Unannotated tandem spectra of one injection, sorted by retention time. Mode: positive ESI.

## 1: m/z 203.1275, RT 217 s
peaks <- data.frame(x = c(203.1310, 185.1245, 181.0602, 149.0946, 144.0002, 139.1142, 121.1021, 101.0574, 99.0808, 93.0702),
  rel_int = c(100, 12, 23, 15, 29, 20, 14, 17, 14, 19))

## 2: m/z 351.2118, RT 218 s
peaks <- data.frame(x = c(351.2153, 340.1376, 293.1342, 273.1837, 237.0784, 223.1660, 199.1449, 183.0988, 135.1172, 127.1035),
  rel_int = c(100, 61, 68, 43, 39, 41, 39, 41, 39, 52))

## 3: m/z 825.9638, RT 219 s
peaks <- data.frame(x = c(825.9698, 823.1940, 713.9506, 581.9374, 467.9269, 370.3373, 358.1327, 322.2462, 312.0964, 246.9214),
  rel_int = c(100, 49, 49, 52, 52, 74, 57, 51, 56, 57))

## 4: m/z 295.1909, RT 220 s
peaks <- data.frame(x = c(285.1337, 281.1232, 277.1377, 263.1805, 205.1909, 195.1037, 168.0178, 155.1109, 151.1138, 95.0484),
  rel_int = c(50, 55, 59, 55, 44, 100, 58, 53, 52, 50))

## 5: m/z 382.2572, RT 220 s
peaks <- data.frame(x = c(382.2607, 380.1801, 291.2194, 290.2073, 236.1277, 193.0847, 163.0814, 109.0681, 101.0995, 80.9145),
  rel_int = c(100, 34, 64, 50, 34, 36, 36, 36, 38, 35))

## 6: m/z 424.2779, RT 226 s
peaks <- data.frame(x = c(424.2793, 391.2284, 297.0408, 249.1064, 215.1615, 181.0495, 179.1127, 156.0779, 140.0722, 110.0730),
  rel_int = c(100, 29, 31, 26, 33, 28, 30, 26, 40, 52))

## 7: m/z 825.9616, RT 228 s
peaks <- data.frame(x = c(825.9619, 746.0454, 461.2126, 337.9012, 244.1613, 218.1578, 182.2256, 179.0702, 164.0550, 139.0483),
  rel_int = c(100, 42, 38, 39, 40, 38, 38, 43, 55, 46))

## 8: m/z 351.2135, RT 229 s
peaks <- data.frame(x = c(351.2125, 349.2101, 340.7209, 333.3078, 299.1964, 296.2021, 266.1815, 207.1374, 172.1423, 129.0496),
  rel_int = c(100, 22, 25, 16, 18, 16, 23, 15, 18, 20))

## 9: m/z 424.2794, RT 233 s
peaks <- data.frame(x = c(424.2797, 422.2242, 387.1966, 369.2096, 305.1712, 244.0590, 226.1098, 205.1993, 159.0824, 158.0636),
  rel_int = c(100, 48, 43, 46, 63, 46, 42, 46, 47, 64))

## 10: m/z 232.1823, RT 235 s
peaks <- data.frame(x = c(232.1829, 222.1219, 216.1249, 215.1363, 213.9182, 197.1106, 152.0755, 151.1063, 151.0770, 150.1889),
  rel_int = c(100, 55, 35, 67, 35, 59, 25, 31, 50, 29))

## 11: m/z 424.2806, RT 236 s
peaks <- data.frame(x = c(424.2782, 404.2592, 389.2685, 387.2121, 378.2723, 281.1929, 231.1806, 156.0977, 112.0886, 110.0689),
  rel_int = c(100, 44, 44, 38, 47, 47, 40, 53, 38, 49))

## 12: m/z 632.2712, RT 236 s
peaks <- data.frame(x = c(462.2378, 426.1306, 419.1667, 417.1573, 337.1051, 317.2037, 231.0658, 191.0675, 182.0566, 181.0495),
  rel_int = c(28, 38, 44, 68, 31, 30, 41, 100, 28, 39))

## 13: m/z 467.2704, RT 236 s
peaks <- data.frame(x = c(467.2644, 465.2560, 462.8320, 383.0612, 381.3085, 340.1120, 339.0276, 177.1097, 139.0554, 99.0788),
  rel_int = c(100, 90, 63, 66, 61, 80, 61, 71, 61, 52))

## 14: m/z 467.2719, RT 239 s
peaks <- data.frame(x = c(467.2735, 465.2823, 465.2174, 413.2378, 407.2666, 407.1543, 359.1868, 355.0470, 221.1631, 211.0958),
  rel_int = c(100, 53, 48, 48, 49, 66, 49, 51, 55, 48))

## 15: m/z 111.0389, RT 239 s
peaks <- data.frame(x = c(99.5305, 98.5098, 93.0415, 79.0177, 74.9753),
  rel_int = c(51, 100, 19, 65, 63))

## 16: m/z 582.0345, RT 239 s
peaks <- data.frame(x = c(579.3552, 576.3438, 562.3348, 485.3294, 463.2558, 337.1016, 309.1115, 177.1098, 161.0567, 133.0869),
  rel_int = c(98, 72, 61, 68, 60, 75, 68, 59, 62, 100))

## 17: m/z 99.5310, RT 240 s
peaks <- data.frame(x = c(99.5325, 90.5276, 88.0220),
  rel_int = c(45, 35, 100))

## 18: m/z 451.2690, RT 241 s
peaks <- data.frame(x = c(451.2626, 435.3391, 432.2628, 333.2002, 327.1248, 318.2050, 288.1930, 207.0630, 183.1607, 137.0629),
  rel_int = c(100, 44, 46, 49, 51, 42, 43, 55, 49, 43))

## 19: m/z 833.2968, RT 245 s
peaks <- data.frame(x = c(827.8026, 680.6868, 491.2019, 427.2679, 323.1387, 321.1416, 270.1431, 217.0786, 200.1363, 175.0327),
  rel_int = c(50, 43, 45, 100, 50, 50, 59, 55, 49, 48))

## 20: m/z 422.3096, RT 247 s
peaks <- data.frame(x = c(405.1069, 369.2767, 351.2476, 269.1801, 241.2039, 241.1452, 229.1420, 212.1310, 173.1139, 121.1002),
  rel_int = c(46, 61, 54, 100, 51, 46, 83, 47, 52, 46))

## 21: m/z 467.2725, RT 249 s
peaks <- data.frame(x = c(467.2726, 465.2288, 420.1807, 408.7440, 299.9188, 293.1342, 278.1849, 226.1126, 139.0571, 101.0534),
  rel_int = c(100, 30, 24, 28, 23, 23, 23, 28, 32, 23))

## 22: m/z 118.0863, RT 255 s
peaks <- data.frame(x = c(118.0855, 104.0125),
  rel_int = c(100, 13))

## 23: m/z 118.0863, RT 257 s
peaks <- data.frame(x = c(118.0853, 78.9417),
  rel_int = c(100, 14))

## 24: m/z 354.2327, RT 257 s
peaks <- data.frame(x = c(354.2379, 351.7323, 339.3207, 327.1895, 320.9806, 317.2094, 222.0687, 190.1293, 190.0909, 129.0518),
  rel_int = c(100, 86, 70, 73, 63, 89, 73, 62, 75, 85))

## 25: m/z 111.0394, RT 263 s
peaks <- data.frame(x = c(97.0139, 93.0415, 88.0178, 82.0197, 77.9996),
  rel_int = c(100, 44, 28, 74, 64))

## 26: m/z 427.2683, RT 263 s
peaks <- data.frame(x = c(427.2652, 425.2494, 421.9348, 393.2596, 379.1030, 335.2099, 173.0851, 143.1094, 140.0697, 101.0754),
  rel_int = c(94, 100, 76, 52, 54, 53, 60, 66, 91, 56))

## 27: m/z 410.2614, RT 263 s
peaks <- data.frame(x = c(394.2260, 373.2157, 366.8602, 357.2528, 213.1688, 209.0759, 205.1195, 204.1157, 197.1162, 135.0826),
  rel_int = c(70, 70, 90, 68, 96, 81, 85, 100, 66, 62))

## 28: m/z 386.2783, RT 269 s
peaks <- data.frame(x = c(386.2812, 384.2255, 384.1397, 370.2415, 267.1013, 217.1168, 187.1288, 180.1012, 159.0999, 148.1204),
  rel_int = c(100, 35, 39, 39, 39, 37, 45, 43, 35, 42))

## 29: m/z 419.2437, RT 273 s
peaks <- data.frame(x = c(419.2381, 385.2265, 383.0457, 371.1219, 362.1201, 265.0865, 263.1255, 229.1570, 206.1144, 99.0472),
  rel_int = c(100, 73, 62, 63, 51, 52, 50, 66, 52, 56))

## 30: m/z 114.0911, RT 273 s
peaks <- data.frame(x = c(114.0917),
  rel_int = c(100))

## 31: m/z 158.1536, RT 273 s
peaks <- data.frame(x = c(148.0479, 141.0928, 121.0281, 102.0933),
  rel_int = c(27, 100, 91, 61))

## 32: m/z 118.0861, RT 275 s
peaks <- data.frame(x = c(118.0869, 96.0082),
  rel_int = c(100, 28))

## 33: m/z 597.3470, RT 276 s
peaks <- data.frame(x = c(380.2031, 373.2020, 345.2049, 293.2092, 256.2393, 255.2310, 237.2172, 226.1845, 163.0636, 157.1202),
  rel_int = c(19, 19, 18, 20, 27, 100, 30, 23, 30, 21))

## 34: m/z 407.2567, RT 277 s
peaks <- data.frame(x = c(407.2523, 391.2712, 371.2480, 285.3516, 218.0844, 205.1934, 167.1052, 143.0951, 139.0480, 131.0831),
  rel_int = c(100, 26, 37, 39, 22, 27, 25, 27, 27, 23))

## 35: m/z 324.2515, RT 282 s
peaks <- data.frame(x = c(324.2550, 292.1788, 289.1794, 288.2032, 253.9650, 251.1407, 201.1305, 165.0880, 161.1325, 137.0583),
  rel_int = c(100, 26, 27, 32, 28, 27, 26, 28, 40, 41))

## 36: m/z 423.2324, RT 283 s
peaks <- data.frame(x = c(408.3386, 386.2429, 369.2326, 300.9941, 243.1261, 241.2355, 240.2312, 219.8466, 161.0921, 111.8867),
  rel_int = c(10, 9, 9, 9, 10, 21, 100, 10, 11, 9))

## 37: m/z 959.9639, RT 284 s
peaks <- data.frame(x = c(959.9733, 957.7804, 889.2021, 804.2486, 593.1875, 380.9749, 365.2834, 307.2699, 262.2181, 225.0856),
  rel_int = c(48, 47, 32, 40, 37, 33, 100, 53, 39, 31))

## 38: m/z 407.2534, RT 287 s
peaks <- data.frame(x = c(407.2545, 405.2608, 360.1745, 251.1280, 203.1427, 187.0173, 183.1230, 139.0517, 119.0895, 107.0840),
  rel_int = c(100, 75, 38, 39, 40, 42, 37, 44, 51, 37))

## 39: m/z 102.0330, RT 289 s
peaks <- data.frame(x = c(97.0307, 88.0201, 82.0216, 79.0177),
  rel_int = c(100, 90, 32, 66))

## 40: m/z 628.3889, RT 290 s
peaks <- data.frame(x = c(625.4035, 533.2731, 326.1261, 309.1639, 288.2639, 287.2603, 270.2577, 269.2428, 153.1636, 139.0554),
  rel_int = c(45, 34, 41, 38, 34, 50, 39, 100, 36, 39))

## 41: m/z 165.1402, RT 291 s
peaks <- data.frame(x = c(149.0801, 138.1356, 123.0419),
  rel_int = c(100, 64, 76))

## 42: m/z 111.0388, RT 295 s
peaks <- data.frame(x = c(102.1314, 100.9675, 87.0028, 79.0141),
  rel_int = c(8, 77, 80, 100))

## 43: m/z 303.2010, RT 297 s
peaks <- data.frame(x = c(293.8802, 285.1812, 241.1484, 171.1084, 125.0989, 113.0589, 99.1224, 99.0788, 95.0813, 76.0456),
  rel_int = c(60, 100, 56, 62, 49, 55, 56, 46, 57, 47))

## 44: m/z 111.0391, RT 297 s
peaks <- data.frame(x = c(109.0369, 109.0203, 100.9915, 99.0126, 97.0453, 97.0179, 96.0082, 88.0223, 86.9992, 77.9961),
  rel_int = c(86, 61, 47, 77, 24, 39, 57, 100, 63, 65))

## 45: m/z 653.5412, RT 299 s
peaks <- data.frame(x = c(566.8241, 479.2870, 427.3092, 359.2470, 339.2699, 338.2654, 337.1051, 316.2788, 243.0661, 117.0913),
  rel_int = c(17, 17, 17, 16, 33, 100, 25, 17, 17, 18))

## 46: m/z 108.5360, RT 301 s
peaks <- data.frame(x = c(100.5266, 98.5295, 98.5106, 97.5139, 96.0082),
  rel_int = c(56, 56, 100, 58, 74))

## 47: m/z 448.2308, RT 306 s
peaks <- data.frame(x = c(395.2454, 374.1306, 298.1316, 297.1781, 297.1332, 279.1216, 187.1343, 179.0783, 133.0650, 89.8593),
  rel_int = c(35, 36, 43, 35, 58, 35, 30, 41, 100, 35))

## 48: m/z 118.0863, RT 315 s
peaks <- data.frame(x = c(118.0863, 80.6090),
  rel_int = c(100, 19))

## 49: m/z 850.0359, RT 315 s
peaks <- data.frame(x = c(813.0846, 809.0008, 808.0021, 693.9825, 513.1948, 341.1689, 299.9157, 210.0689, 165.1237, 162.0928),
  rel_int = c(43, 44, 100, 42, 43, 52, 40, 40, 45, 40))

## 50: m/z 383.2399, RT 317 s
peaks <- data.frame(x = c(383.2397, 381.2637, 365.2971, 363.2558, 347.1763, 253.1893, 175.1075, 159.0799, 120.9865, 111.0786),
  rel_int = c(100, 24, 9, 9, 8, 9, 10, 9, 8, 11))

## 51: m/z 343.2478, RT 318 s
peaks <- data.frame(x = c(343.2526, 331.6671, 327.2235, 327.1212, 312.2474, 310.0523, 192.0198, 129.0518, 100.0806, 99.0788),
  rel_int = c(74, 51, 81, 100, 50, 66, 51, 72, 61, 55))

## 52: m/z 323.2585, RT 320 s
peaks <- data.frame(x = c(311.6822, 292.1653, 262.9031, 243.9596, 217.1432, 207.0573, 141.0882, 129.1264, 119.0831, 95.0600),
  rel_int = c(83, 89, 100, 86, 78, 83, 78, 78, 83, 88))

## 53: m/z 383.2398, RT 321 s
peaks <- data.frame(x = c(381.2614, 367.2543, 367.1081, 346.7877, 313.2038, 309.1256, 276.1755, 185.1301, 110.0606, 80.9503),
  rel_int = c(100, 68, 59, 52, 52, 54, 59, 80, 55, 59))

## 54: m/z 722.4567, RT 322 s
peaks <- data.frame(x = c(718.3658, 605.2700, 571.3149, 438.2307, 438.1971, 437.1964, 409.2801, 371.1333, 257.1268, 173.0799),
  rel_int = c(24, 24, 24, 25, 33, 100, 32, 31, 26, 23))

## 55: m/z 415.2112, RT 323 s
peaks <- data.frame(x = c(415.2148, 314.2246, 268.1180, 267.0886, 257.1873, 249.0750, 217.1314, 145.0505, 135.0803, 119.0870),
  rel_int = c(56, 40, 41, 60, 38, 71, 39, 44, 100, 80))

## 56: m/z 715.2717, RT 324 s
peaks <- data.frame(x = c(666.4375, 563.3980, 525.9085, 496.8665, 318.2156, 217.0845, 196.1016, 184.0712, 145.0302, 113.0948),
  rel_int = c(45, 45, 49, 49, 49, 52, 53, 49, 100, 59))

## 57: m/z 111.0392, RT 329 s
peaks <- data.frame(x = c(99.0107, 98.9582, 97.0278, 91.0353, 79.0213),
  rel_int = c(86, 41, 100, 25, 90))

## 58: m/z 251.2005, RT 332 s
peaks <- data.frame(x = c(251.1985, 233.1920, 215.1850, 186.9303, 181.1197, 179.1075, 167.1016, 139.1140, 117.0913, 109.1158),
  rel_int = c(100, 47, 78, 53, 46, 40, 44, 44, 52, 53))

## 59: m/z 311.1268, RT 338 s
peaks <- data.frame(x = c(311.1274, 309.2209, 299.2034, 295.2006, 268.2646, 191.1394, 143.1048, 115.8855, 101.0615, 83.0909),
  rel_int = c(100, 56, 22, 25, 28, 36, 34, 41, 41, 36))

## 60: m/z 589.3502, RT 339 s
peaks <- data.frame(x = c(309.1638, 290.1468, 289.1443, 284.1877, 199.0888, 192.9465, 190.9497, 179.1181, 138.9662, 125.0455),
  rel_int = c(46, 96, 100, 50, 42, 42, 64, 50, 43, 49))

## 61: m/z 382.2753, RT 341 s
peaks <- data.frame(x = c(348.2025, 323.1210, 321.1266, 245.0133, 197.0912, 142.9430, 136.0826, 135.0988, 109.0971, 97.0668),
  rel_int = c(66, 100, 68, 66, 92, 83, 77, 73, 66, 82))

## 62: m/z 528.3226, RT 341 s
peaks <- data.frame(x = c(473.1142, 440.1972, 431.3004, 427.1573, 316.8589, 249.1473, 235.2059, 167.1093, 143.1071, 133.0983),
  rel_int = c(90, 69, 74, 75, 86, 100, 67, 78, 71, 69))

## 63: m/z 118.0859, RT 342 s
peaks <- data.frame(x = c(118.0872, 115.1697),
  rel_int = c(100, 29))

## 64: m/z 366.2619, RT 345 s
peaks <- data.frame(x = c(353.2103, 313.1791, 311.1385, 220.9267, 215.0567, 213.0528, 168.9802, 158.0842, 146.9783, 140.0770),
  rel_int = c(87, 84, 82, 89, 95, 92, 87, 100, 89, 81))

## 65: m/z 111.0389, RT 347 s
peaks <- data.frame(x = c(111.0366, 100.0329, 99.0115, 97.0262, 88.0257),
  rel_int = c(100, 79, 71, 76, 92))

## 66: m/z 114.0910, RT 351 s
peaks <- data.frame(x = c(114.0916),
  rel_int = c(100))

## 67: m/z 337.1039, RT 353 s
peaks <- data.frame(x = c(335.2208, 335.1923, 321.2477, 321.0767, 319.2874, 309.1428, 279.1532, 177.1335, 151.1161, 111.1163),
  rel_int = c(51, 89, 36, 42, 50, 83, 58, 79, 75, 100))

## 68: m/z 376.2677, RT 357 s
peaks <- data.frame(x = c(360.2473, 359.2445, 357.1855, 232.0975, 217.1416, 211.1421, 179.1182, 153.0849, 125.0946, 101.0995),
  rel_int = c(100, 59, 65, 76, 81, 61, 58, 72, 70, 60))

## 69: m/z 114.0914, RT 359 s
peaks <- data.frame(x = c(114.0930, 91.0751),
  rel_int = c(100, 49))

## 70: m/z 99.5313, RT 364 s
peaks <- data.frame(x = c(99.5334, 97.0286, 88.5263, 88.2721, 79.0177),
  rel_int = c(13, 58, 44, 19, 100))

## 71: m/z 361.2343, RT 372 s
peaks <- data.frame(x = c(359.2584, 344.2785, 342.2970, 325.2829, 324.1474, 243.2181, 163.0751, 105.0342, 91.0523, 89.0583),
  rel_int = c(14, 17, 17, 15, 14, 17, 100, 47, 15, 16))

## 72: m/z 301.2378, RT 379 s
peaks <- data.frame(x = c(301.2415, 286.2696, 286.2460, 283.2233, 282.3211, 238.0439, 169.1225, 135.1290, 121.1004, 107.0842),
  rel_int = c(98, 69, 100, 61, 60, 65, 59, 63, 63, 79))

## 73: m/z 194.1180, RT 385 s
peaks <- data.frame(x = c(194.1185, 182.1022, 133.0869),
  rel_int = c(100, 51, 46))

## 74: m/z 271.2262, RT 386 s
peaks <- data.frame(x = c(255.1543, 254.9352, 253.2115, 251.1501, 208.2117, 207.2089, 201.0036, 191.1751, 161.0189, 125.1345),
  rel_int = c(42, 41, 77, 44, 44, 100, 45, 59, 39, 53))

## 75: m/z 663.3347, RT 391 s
peaks <- data.frame(x = c(663.3320, 555.2740, 543.3951, 528.8760, 354.1635, 341.2165, 339.1925, 337.1053, 167.1144, 135.0902),
  rel_int = c(100, 12, 30, 13, 12, 12, 12, 13, 17, 13))

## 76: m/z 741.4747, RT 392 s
peaks <- data.frame(x = c(646.5038, 645.5079, 645.4917, 644.4896, 627.4650, 373.3537, 310.1956, 301.2628, 158.9619, 117.0935),
  rel_int = c(59, 38, 76, 100, 45, 43, 34, 34, 34, 31))

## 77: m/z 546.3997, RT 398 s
peaks <- data.frame(x = c(546.3934, 529.3695, 345.2346, 315.1805, 291.2316, 268.8543, 249.9576, 210.1208, 178.0874, 89.0583),
  rel_int = c(100, 75, 37, 38, 64, 36, 42, 41, 42, 39))

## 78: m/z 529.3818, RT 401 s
peaks <- data.frame(x = c(521.8459, 521.3147, 520.8727, 428.2511, 343.2025, 318.2088, 284.1745, 243.1531, 216.1076, 85.0998),
  rel_int = c(48, 67, 100, 57, 65, 50, 49, 54, 55, 47))

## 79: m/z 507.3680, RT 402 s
peaks <- data.frame(x = c(507.3754, 499.8586, 499.3561, 498.8583, 414.7641, 177.1073, 146.0904, 133.0903, 97.0669, 89.0579),
  rel_int = c(100, 42, 55, 89, 50, 39, 38, 82, 37, 50))

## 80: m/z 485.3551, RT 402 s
peaks <- data.frame(x = c(477.3442, 476.8496, 429.2967, 359.2097, 257.2468, 199.1275, 177.1088, 155.1010, 133.0856, 89.0612),
  rel_int = c(77, 50, 42, 46, 46, 71, 62, 39, 84, 100))

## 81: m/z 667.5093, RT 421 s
peaks <- data.frame(x = c(542.0969, 426.2213, 351.2510, 340.2529, 339.2530, 337.2697, 321.1909, 313.1933, 219.9705, 140.0723),
  rel_int = c(22, 20, 95, 41, 100, 30, 21, 20, 23, 20))

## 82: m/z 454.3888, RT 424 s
peaks <- data.frame(x = c(454.3885, 436.2662, 362.2301, 275.2382, 253.2402, 253.1389, 251.9196, 155.0986, 117.0957, 90.0630),
  rel_int = c(100, 19, 19, 19, 19, 18, 22, 25, 19, 21))

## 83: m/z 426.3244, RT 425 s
peaks <- data.frame(x = c(420.2913, 418.3781, 418.2983, 326.2340, 318.1995, 243.1532, 221.1334, 151.0932, 124.0806, 112.1161),
  rel_int = c(95, 58, 97, 62, 68, 53, 54, 100, 65, 52))

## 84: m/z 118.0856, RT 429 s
peaks <- data.frame(x = c(118.5219, 118.2645, 118.0866, 117.9599),
  rel_int = c(12, 12, 100, 20))

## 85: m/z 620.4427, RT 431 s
peaks <- data.frame(x = c(620.4428, 493.2711, 366.2022, 319.1954, 303.2159, 247.1996, 221.1130, 203.0891, 184.2170, 131.0736),
  rel_int = c(100, 11, 13, 14, 11, 12, 13, 12, 13, 13))

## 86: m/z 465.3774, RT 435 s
peaks <- data.frame(x = c(465.3729, 430.3022, 391.2834, 380.3002, 284.1812, 283.1800, 270.9641, 255.2297, 133.0867, 113.1266),
  rel_int = c(65, 53, 44, 59, 49, 100, 44, 47, 100, 52))

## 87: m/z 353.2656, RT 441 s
peaks <- data.frame(x = c(353.2706, 338.3398, 331.3129, 309.2412, 226.9508, 201.9068, 199.1733, 127.0791, 123.1281, 117.0979),
  rel_int = c(100, 31, 30, 32, 31, 32, 32, 40, 32, 34))

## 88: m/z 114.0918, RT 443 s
peaks <- data.frame(x = c(114.2479, 114.2096, 114.1820, 114.0903, 112.8667),
  rel_int = c(9, 9, 12, 100, 24))

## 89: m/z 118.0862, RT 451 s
peaks <- data.frame(x = c(118.2255, 118.1218, 118.0874),
  rel_int = c(7, 11, 100))

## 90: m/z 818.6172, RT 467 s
peaks <- data.frame(x = c(818.6184, 801.5911, 563.4173, 493.3946, 259.9557, 200.9494, 177.1099, 161.1224, 133.0880, 89.0594),
  rel_int = c(100, 18, 19, 17, 17, 16, 28, 18, 38, 21))

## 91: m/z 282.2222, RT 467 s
peaks <- data.frame(x = c(282.2233, 247.1370, 225.1872, 210.1554, 204.1812, 134.0942, 128.9503, 114.0588, 107.0841, 97.0689),
  rel_int = c(100, 20, 15, 20, 14, 17, 17, 16, 17, 19))

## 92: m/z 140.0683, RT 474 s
peaks <- data.frame(x = c(140.0679, 117.9601, 112.0973, 102.9772, 96.0764, 85.1000),
  rel_int = c(100, 17, 2, 15, 17, 22))

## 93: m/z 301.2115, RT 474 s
peaks <- data.frame(x = c(301.2159, 297.2434, 283.1736, 281.1733, 277.2670, 267.2110, 258.2550, 185.8883, 181.0899, 102.0713),
  rel_int = c(100, 20, 18, 19, 19, 18, 19, 24, 19, 24))

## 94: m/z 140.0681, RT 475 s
peaks <- data.frame(x = c(140.0680, 134.1763),
  rel_int = c(100, 22))

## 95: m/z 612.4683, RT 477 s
peaks <- data.frame(x = c(612.4726, 600.8867, 567.4780, 410.1685, 317.2238, 301.0632, 273.1512, 261.1591, 215.1250, 89.0583),
  rel_int = c(100, 40, 30, 30, 34, 36, 35, 29, 31, 41))

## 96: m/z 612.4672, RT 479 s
peaks <- data.frame(x = c(612.4677, 595.5347, 328.2305, 327.2260, 306.3427, 284.2616, 283.2715, 184.8935, 183.1043, 133.0871),
  rel_int = c(37, 35, 38, 100, 20, 19, 23, 20, 18, 43))

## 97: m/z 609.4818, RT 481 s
peaks <- data.frame(x = c(609.4810, 595.5503, 551.3043, 526.3236, 328.2328, 327.2276, 191.1806, 177.1183, 133.0938, 130.0497),
  rel_int = c(7, 9, 5, 5, 16, 100, 4, 4, 4, 4))

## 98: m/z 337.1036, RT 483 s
peaks <- data.frame(x = c(337.1033, 320.2901, 226.2145, 211.1709, 199.0525, 171.0331, 143.1404, 129.0925, 125.0967, 124.0783),
  rel_int = c(100, 20, 25, 27, 23, 28, 28, 31, 25, 28))

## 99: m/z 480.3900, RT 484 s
peaks <- data.frame(x = c(480.3894, 464.3520, 435.3647, 375.7896, 307.2411, 225.2618, 153.1341, 137.0607, 109.1200, 99.1165),
  rel_int = c(50, 42, 100, 39, 51, 41, 50, 57, 39, 53))

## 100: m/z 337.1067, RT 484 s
peaks <- data.frame(x = c(337.1053, 335.1374, 327.2545, 320.2973, 281.1365, 231.1748, 223.1039, 178.1644, 135.1243, 108.0718),
  rel_int = c(100, 52, 44, 31, 42, 36, 30, 45, 40, 45))

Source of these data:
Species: Homo sapiens
Mass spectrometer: maXis
Treatment: personal products resumed
Clinical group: healthy
Time: week 9
Method: C18 positive ESI, maXis Q-TOF
Material: skin swab, Face
Dataset: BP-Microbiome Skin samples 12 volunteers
